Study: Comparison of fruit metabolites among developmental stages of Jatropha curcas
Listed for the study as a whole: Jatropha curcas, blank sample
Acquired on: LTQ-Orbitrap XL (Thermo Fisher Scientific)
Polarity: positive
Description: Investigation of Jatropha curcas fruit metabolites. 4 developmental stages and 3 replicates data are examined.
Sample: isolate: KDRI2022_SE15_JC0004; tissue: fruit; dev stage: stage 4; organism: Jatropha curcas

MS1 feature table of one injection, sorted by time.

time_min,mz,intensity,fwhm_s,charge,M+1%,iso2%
20.99,412.218,2.8e5,10,1,23,-
20.99,373.113,2.2e5,9,1,18,-
20.99,988.129,1.4e5,9,1,45,12
20.99,390.140,1.3e5,9,-,-,-
20.99,414.517,1.2e5,10,3,63,-
20.99,789.115,8.8e4,10,1,45,-
20.99,1417.186,7.7e4,10,1,94,74
20.99,771.104,6.1e4,9,-,-,-
20.99,806.142,5.8e4,10,-,-,-
20.99,584.198,5.1e4,9,-,-,-
21.02,383.206,4.5e5,9,1,25,-
21.02,265.143,3.0e5,9,1,14,-
21.02,235.175,6.4e4,39,-,-,-
21.05,279.170,2.9e5,9,1,19,-
21.05,404.514,6.1e4,7,3,67,-
21.05,305.066,5.9e4,9,-,-,-
21.05,369.118,4.9e4,10,-,-,-
21.05,481.098,4.7e4,9,-,-,-
21.08,412.174,6.4e4,7,-,-,-
21.08,365.160,5.4e4,7,-,-,-
21.11,524.532,5.6e4,33,-,-,-
21.14,991.066,2.5e5,35,-,-,-
21.14,863.305,1.0e5,30,3,107,-
21.14,815.094,5.7e4,14,1,32,-
21.14,1155.101,4.8e4,9,1,56,-
21.17,397.169,4.9e5,7,2,42,-
21.17,218.102,1.5e5,9,-,-,-
21.17,375.144,9.9e4,10,-,-,-
21.17,451.160,6.8e4,9,-,-,-
21.17,793.330,6.4e4,7,-,-,-
21.17,881.207,6.2e4,7,2,81,-
21.17,864.308,5.4e4,30,-,-,-
21.17,553.032,5.2e4,18,-,-,-
21.17,467.142,5.1e4,9,-,-,-
21.20,797.083,1.9e5,10,1,36,-
21.20,102.128,1.1e5,12,-,-,-
21.20,1295.457,6.6e4,28,-,-,-
21.20,537.197,6.0e4,9,-,-,-
21.20,799.020,5.4e4,10,-,-,-
21.23,1008.044,8.4e4,33,-,-,-
21.23,852.439,5.7e4,9,2,84,-
21.23,307.001,4.7e4,31,-,-,-
21.29,619.093,3.9e5,18,1,32,4
21.29,545.046,1.9e5,33,2,53,-
21.29,477.248,1.8e5,7,1,22,-
21.29,806.141,8.5e4,16,1,46,-
21.29,435.201,5.0e4,7,-,-,-
21.32,769.088,1.7e5,9,1,43,-
21.35,177.034,3.0e5,18,-,-,-
21.35,1007.040,1.7e5,35,-,-,-
21.35,1080.075,9.7e4,35,1,54,-
21.35,1021.037,6.5e4,37,1,51,-
21.35,532.518,4.6e4,30,2,66,-
21.38,992.070,1.2e5,35,1,35,10
21.38,799.094,8.1e4,30,-,-,-
21.38,863.974,7.8e4,35,-,-,-
21.38,252.087,7.8e4,14,-,-,-
21.38,537.057,7.2e4,30,-,-,-
21.38,1029.084,7.2e4,26,2,92,-
21.38,1294.454,6.6e4,39,2,150,-
21.38,799.035,6.5e4,11,1,56,24
21.41,515.527,1.1e5,35,2,52,-
21.41,799.027,9.3e4,26,1,39,17
21.41,357.227,8.4e4,9,1,14,-
21.41,1295.958,4.6e4,35,-,-,-
21.41,1099.107,4.5e4,37,1,45,-
21.44,943.105,8.4e4,16,1,55,-
21.46,181.086,6.8e4,10,-,-,-
21.49,508.145,2.9e5,10,1,27,-
21.49,473.108,2.7e5,9,1,18,-
21.49,213.112,8.9e4,9,-,-,-
21.49,1476.223,5.6e4,9,1,62,-
21.52,315.195,1.4e5,9,1,22,-
21.52,297.185,1.1e5,9,-,-,-
21.52,147.044,7.7e4,9,-,-,-
21.52,561.082,7.5e4,10,1,27,-
21.52,517.538,7.4e4,33,-,-,-
21.52,588.265,5.9e4,9,-,-,-
21.52,512.285,5.4e4,9,-,-,-
21.52,356.222,5.3e4,9,-,-,-
21.52,513.100,4.7e4,10,-,-,-
21.55,491.286,1.3e5,7,1,28,-
21.58,897.221,3.3e5,7,2,89,-
21.58,997.079,2.1e5,12,1,52,17
21.58,487.242,1.9e5,9,2,70,-
21.58,305.066,9.2e4,9,-,-,-
21.58,435.201,7.2e4,9,-,-,-
21.61,825.357,1.8e5,7,1,45,-
21.61,1184.128,6.2e4,12,1,46,31
21.61,227.164,5.0e4,17,-,-,-
21.61,597.181,4.5e4,12,-,-,-
21.64,177.034,3.6e5,24,-,-,-
21.64,346.656,7.2e4,9,2,41,-
21.67,398.185,1.7e5,12,2,29,-
21.67,295.093,9.3e4,10,-,-,-
21.67,235.185,7.8e4,66,-,-,-
21.67,971.341,6.4e4,8,1,37,-
21.67,398.687,4.6e4,12,-,-,-
21.69,882.216,4.7e5,8,2,93,-
21.69,344.255,5.0e4,8,-,-,-
21.72,369.118,2.0e5,7,1,14,-
21.72,307.103,1.5e5,10,-,-,-
21.72,410.202,1.1e5,12,1,24,-
21.72,404.155,8.9e4,8,-,-,-
21.72,163.060,5.5e4,14,-,-,-
21.72,608.386,4.5e4,8,-,-,-
21.75,375.170,7.3e4,12,2,42,-
21.75,336.192,4.7e4,8,-,-,-
21.81,188.128,3.9e5,8,1,10,-
21.81,170.118,1.9e5,8,-,-,-
21.81,579.171,5.6e4,13,-,-,-
21.83,859.342,3.7e5,8,1,49,-
21.83,914.213,1.1e5,7,2,112,-
21.83,397.169,7.1e4,8,-,-,-
21.83,219.123,5.7e4,13,-,-,-
21.83,601.119,5.5e4,15,-,-,-
21.83,233.186,5.0e4,8,-,-,-
21.86,163.075,2.6e5,8,1,12,-
21.86,504.208,2.2e5,8,1,26,-
21.86,131.049,1.1e5,10,-,-,-
21.86,347.134,4.8e4,7,-,-,-
21.89,691.280,1.8e5,7,2,70,-
21.89,659.282,1.3e5,7,2,61,-
21.89,223.133,7.4e4,8,-,-,-
21.89,241.144,6.1e4,7,-,-,-
21.89,420.223,4.7e4,7,-,-,-
21.92,521.129,3.8e5,8,1,26,-
21.92,313.144,1.3e5,8,1,21,-
21.92,545.200,1.2e5,8,1,26,-
21.92,503.285,1.1e5,8,1,29,-
21.92,502.324,6.3e4,8,-,-,-
21.92,289.072,5.7e4,7,-,-,-
21.95,547.176,1.8e5,8,1,24,-
21.95,281.086,1.3e5,8,2,29,-
21.95,1123.679,1.2e5,27,-,-,-
21.95,561.174,8.3e4,8,-,-,-
21.95,899.208,7.6e4,8,2,90,-
21.95,493.207,6.6e4,8,-,-,-
21.95,471.186,6.5e4,8,-,-,-
21.95,593.181,5.8e4,8,-,-,-
21.95,1071.521,5.1e4,10,2,107,-
21.95,219.102,5.0e4,8,-,-,-
21.95,568.276,5.0e4,7,-,-,-
21.97,507.280,4.0e5,8,1,23,-
21.97,589.156,2.5e5,8,1,31,-
21.97,533.260,1.8e5,8,1,25,-
21.97,299.076,1.6e5,10,1,14,-
21.97,213.185,9.3e4,8,-,-,-
21.97,955.325,7.2e4,7,1,70,-
21.97,479.155,7.0e4,10,1,17,-
21.97,1019.225,6.0e4,8,1,47,-
21.97,606.182,5.0e4,8,-,-,-
22.00,375.238,2.6e5,8,1,17,-
22.00,437.108,1.5e5,10,1,23,-
22.00,885.229,1.2e5,8,2,97,-
22.00,435.119,1.2e5,8,-,-,-
22.00,127.039,9.2e4,291,-,-,-
22.00,619.166,7.2e4,10,1,34,-
22.00,524.307,6.0e4,8,-,-,-
22.00,579.150,4.5e4,10,-,-,-
22.03,1373.233,9.3e4,9,1,61,42
22.06,965.084,1.5e5,12,1,50,20
22.06,490.040,1.1e5,9,2,38,-
22.06,506.048,8.4e4,9,2,45,-
22.06,853.986,6.2e4,12,1,64,-
22.06,518.539,6.0e4,9,2,54,-
22.06,235.175,5.6e4,46,-,-,-
22.06,502.564,4.6e4,9,-,-,-
22.06,577.133,4.4e4,7,1,24,-
22.06,1280.475,4.4e4,9,2,108,-
22.09,361.165,2.0e5,9,1,23,-
22.09,963.108,1.2e5,9,1,52,-
22.09,153.018,8.3e4,21,-,-,-
22.09,483.045,7.1e4,9,2,64,-
22.09,510.553,5.7e4,9,2,54,-
22.12,445.302,3.6e5,9,1,23,-
22.12,505.264,2.0e5,9,1,21,-
22.12,540.301,1.1e5,9,-,-,-
22.12,373.222,7.0e4,11,-,-,-
22.12,211.169,6.7e4,9,-,-,-
22.15,702.297,6.4e4,9,-,-,-
22.18,471.186,7.9e4,9,-,-,-
22.18,321.108,7.1e4,9,-,-,-
22.18,213.112,5.9e4,9,-,-,-
22.18,993.061,5.3e4,18,1,57,-
22.21,347.134,1.5e5,9,-,-,-
22.21,455.095,7.2e4,11,-,-,-
22.21,382.171,5.8e4,7,-,-,-
22.21,979.064,5.4e4,13,1,65,-
22.23,256.547,1.0e5,9,-,-,-
22.23,1387.211,1.0e5,9,1,77,-
22.23,433.125,5.6e4,14,-,-,-
22.23,433.098,5.2e4,12,-,-,-
22.26,977.087,8.9e4,18,1,42,-
22.26,517.543,7.3e4,18,2,42,-
22.26,534.936,4.4e4,7,-,-,-
22.32,813.079,1.6e5,15,1,36,12
22.32,1000.127,5.5e4,17,-,-,-
22.36,227.128,5.7e4,8,-,-,-
22.42,462.698,1.2e5,8,2,35,-
22.42,483.223,8.6e4,10,1,32,-
22.42,465.212,8.4e4,11,1,18,-
22.42,426.233,7.4e4,8,-,-,-
22.45,464.203,1.7e5,9,-,-,-
22.45,505.264,8.8e4,9,-,-,-
22.45,235.186,7.6e4,89,-,-,-
22.51,937.095,8.8e4,54,-,-,-
22.54,207.102,4.5e5,6,1,24,-
22.54,252.087,4.4e5,9,1,16,-
22.54,533.259,3.7e5,9,1,26,-
22.54,550.286,6.7e4,8,-,-,-
22.54,397.149,5.8e4,9,-,-,-
22.54,432.186,5.6e4,9,-,-,-
22.54,553.261,5.2e4,9,-,-,-
22.54,251.034,4.5e4,136,-,-,-
22.61,404.191,2.5e5,9,1,15,-
22.61,386.123,8.7e4,11,1,20,-
22.61,512.232,7.0e4,8,-,-,-
22.61,465.103,6.4e4,11,-,-,-
22.61,126.091,5.9e4,15,-,-,-
22.61,207.985,4.5e4,224,-,-,-
22.64,579.171,4.4e5,9,1,30,5
22.64,463.123,1.3e5,13,1,27,-
22.64,304.166,1.0e5,9,-,-,-
22.67,177.034,4.0e5,63,-,-,-
22.67,130.008,2.5e5,87,-,-,-
22.67,411.700,9.3e4,45,-,-,-
22.67,816.354,7.4e4,8,2,81,-
22.67,373.222,7.1e4,8,-,-,-
22.67,235.175,5.8e4,48,-,-,-
22.67,1124.143,4.6e4,17,-,-,-
22.67,461.144,4.5e4,8,-,-,-
22.70,973.116,1.7e5,9,1,45,14
22.70,1160.164,1.1e5,9,1,52,-
22.70,171.035,8.7e4,302,-,-,-
22.73,213.076,5.7e4,11,-,-,-
22.79,998.111,2.3e5,11,1,43,13
22.79,273.076,1.2e5,11,1,19,-
22.79,435.092,6.4e4,11,-,-,-
22.82,331.045,6.3e4,7,-,-,-
22.82,577.134,5.6e4,9,-,-,-
22.82,361.165,4.4e4,7,-,-,-
22.89,742.125,1.4e5,10,1,39,-
22.89,211.169,1.1e5,11,-,-,-
22.89,522.291,9.5e4,10,1,20,-
22.92,569.186,2.1e5,8,1,30,-
22.95,130.008,2.4e5,198,-,-,-
22.98,923.115,1.3e5,21,1,46,16
23.02,1110.164,6.3e4,21,1,54,17
23.02,561.173,4.4e4,11,-,-,-
23.05,437.144,4.4e5,9,1,22,-
23.05,535.275,9.2e4,13,1,21,-
23.05,493.207,8.4e4,9,1,22,-
23.05,617.283,7.6e4,7,2,49,-
23.05,545.199,5.3e4,9,-,-,-
23.05,281.086,4.5e4,13,-,-,-
23.08,375.238,1.8e5,11,1,18,-
23.08,321.108,1.4e5,11,1,19,13
23.08,213.185,7.5e4,11,-,-,-
23.08,422.145,4.6e4,7,-,-,-
23.11,843.089,8.6e4,22,1,45,13
23.11,1030.137,5.0e4,17,1,45,-
23.14,699.171,1.2e5,9,1,36,-
23.14,581.186,8.7e4,6,1,37,-
23.17,341.138,2.8e5,9,1,21,-
23.17,538.228,2.2e5,9,1,32,-
23.17,626.208,8.9e4,9,1,37,-
23.17,235.097,7.7e4,9,-,-,-
23.17,545.160,5.4e4,11,-,-,-
23.17,300.591,4.6e4,7,-,-,-
23.20,371.206,1.1e5,13,1,19,-
23.20,543.184,4.8e4,9,-,-,-
23.26,345.170,2.8e5,9,1,23,-
23.26,451.123,1.9e5,9,1,23,-
23.26,305.066,5.6e4,7,-,-,-
23.26,307.102,5.2e4,11,-,-,-
23.29,377.181,1.8e5,9,1,15,-
23.29,412.218,1.3e5,11,-,-,-
23.29,494.260,6.9e4,9,-,-,-
23.29,221.117,4.8e4,9,-,-,-
23.32,615.832,4.5e4,7,-,-,-
23.35,373.222,3.9e5,9,1,18,-
23.35,211.169,3.2e5,9,1,13,-
23.35,359.112,1.4e5,8,1,23,-
23.35,667.260,1.1e5,9,1,30,-
23.35,193.159,6.9e4,9,-,-,-
23.35,163.075,6.4e4,13,-,-,-
23.35,477.248,5.7e4,8,1,38,-
23.39,229.180,1.2e5,9,-,-,-
23.39,391.233,9.1e4,9,1,18,-
23.45,815.094,2.0e5,15,1,40,13
23.45,1002.142,7.5e4,15,1,58,23
23.45,361.165,7.2e4,19,1,25,-
23.45,179.013,6.5e4,239,-,-,-
23.45,969.084,4.4e4,9,-,-,-
23.48,766.328,4.8e4,8,1,40,-
23.51,818.914,2.0e5,894,-,-,-
23.51,235.187,5.1e4,9,-,-,-
23.54,177.034,3.7e5,108,-,-,-
23.54,343.118,1.1e5,9,-,-,-
23.54,415.198,6.8e4,43,2,47,-
23.54,461.144,5.2e4,8,-,-,-
23.54,373.128,4.5e4,8,-,-,-
23.57,969.398,1.7e5,19,1,54,19
23.57,291.098,1.6e5,9,1,17,-
23.61,331.154,1.3e5,15,1,16,-
23.61,380.228,1.1e5,11,1,24,-
23.61,201.149,9.5e4,11,-,-,-
23.61,165.127,8.1e4,11,-,-,-
23.61,363.201,7.8e4,9,-,-,-
23.61,183.138,5.7e4,11,-,-,-
23.61,251.185,4.8e4,26,-,-,-
23.61,401.157,4.5e4,8,-,-,-
23.64,328.139,5.4e4,9,-,-,-
23.64,311.112,4.7e4,9,-,-,-
23.67,539.227,8.5e4,17,1,35,-
23.67,235.175,6.2e4,73,-,-,-
23.67,207.102,5.9e4,15,-,-,-
23.67,509.217,4.6e4,23,-,-,-
23.70,171.149,3.5e5,148,-,-,-
23.70,385.164,8.9e4,11,1,17,-
23.70,577.134,4.7e4,9,-,-,-
23.73,102.034,9.8e4,467,-,-,-
23.76,395.204,1.3e5,9,1,18,-
23.76,226.601,7.1e4,9,-,-,-
23.76,371.206,5.5e4,9,-,-,-
23.76,209.154,4.5e4,11,-,-,-
23.79,843.089,2.7e5,19,1,37,11
23.79,418.280,1.8e5,9,1,20,-
23.79,411.178,7.9e4,9,-,-,-
23.79,443.185,7.2e4,8,-,-,-
23.79,193.159,5.8e4,8,-,-,-
23.86,1030.137,1.2e5,17,1,45,-
23.86,766.328,5.5e4,9,1,33,-
23.89,361.164,9.8e4,11,-,-,-
23.92,331.154,1.3e5,11,-,-,-
23.92,235.175,7.9e4,69,-,-,-
23.92,396.202,5.2e4,9,-,-,-
23.92,712.260,4.6e4,15,1,50,-
23.95,441.082,5.1e4,9,-,-,-
24.01,411.951,7.0e4,28,-,-,-
24.05,753.094,3.0e5,13,1,36,9
24.05,940.142,1.2e5,15,1,54,22
24.08,417.118,3.3e5,9,1,22,-
24.08,241.204,9.9e4,9,2,27,-
24.08,235.176,7.4e4,13,-,-,-
24.08,739.114,4.8e4,9,1,39,-
24.08,435.129,4.5e4,7,-,-,-
24.11,885.378,3.3e5,7,1,45,10
24.11,428.249,4.5e4,9,-,-,-
24.17,777.351,1.4e5,7,2,84,-
24.17,405.191,5.7e4,7,-,-,-
24.17,435.201,4.4e4,9,-,-,-
24.32,981.085,9.0e4,9,1,34,-
24.32,1300.455,5.0e4,9,2,79,-
24.36,1003.067,1.2e5,13,1,41,19
24.36,593.260,9.1e4,11,1,35,-
24.36,559.032,8.8e4,11,2,68,-
24.36,1019.041,7.6e4,13,1,50,-
24.36,640.296,4.5e4,11,-,-,-
24.39,637.250,2.4e5,9,1,37,-
24.39,684.287,1.2e5,9,1,39,-
24.39,551.046,1.2e5,16,2,53,-
24.39,619.239,4.4e4,13,-,-,-
24.44,235.186,7.8e4,46,-,-,-
24.48,201.008,7.6e4,822,-,-,-
24.48,207.102,7.6e4,9,-,-,-
24.51,137.060,1.0e5,9,-,-,-
24.51,345.061,8.0e4,9,-,-,-
24.51,682.271,6.9e4,9,1,46,-
24.51,341.138,6.5e4,9,-,-,-
24.54,665.244,1.4e5,9,1,46,-
24.54,275.091,1.0e5,9,-,-,-
24.54,303.123,6.7e4,11,1,15,-
24.54,464.155,6.3e4,9,-,-,-
24.54,179.070,4.9e4,15,-,-,-
24.57,739.114,2.1e5,9,1,39,-
24.57,587.103,1.4e5,9,1,27,-
24.57,926.163,7.3e4,9,-,-,-
24.60,774.152,6.0e4,11,-,-,-
24.66,534.936,5.1e4,13,-,-,-
24.69,235.174,5.6e4,26,-,-,-
24.69,439.069,4.7e4,9,-,-,-
24.69,323.106,4.5e4,9,-,-,-
24.73,125.986,5.9e4,243,-,-,-
24.73,563.934,5.8e4,116,-,-,-
24.73,130.159,5.6e4,15,-,-,-
24.73,297.058,4.8e4,216,-,-,-
24.76,391.175,1.1e5,9,1,20,-
24.76,389.159,7.5e4,11,1,21,-
24.76,361.165,6.7e4,11,-,-,-
24.76,407.170,5.7e4,11,-,-,-
24.79,341.232,2.7e5,11,1,24,-
24.79,323.222,7.9e4,9,1,23,-
24.79,627.241,5.5e4,9,-,-,-
24.82,195.065,1.0e5,9,-,-,-
24.85,739.114,3.3e5,9,1,35,10
24.85,926.163,1.0e5,9,1,55,-
24.85,423.201,6.7e4,9,-,-,-
24.94,177.034,3.7e5,52,-,-,-
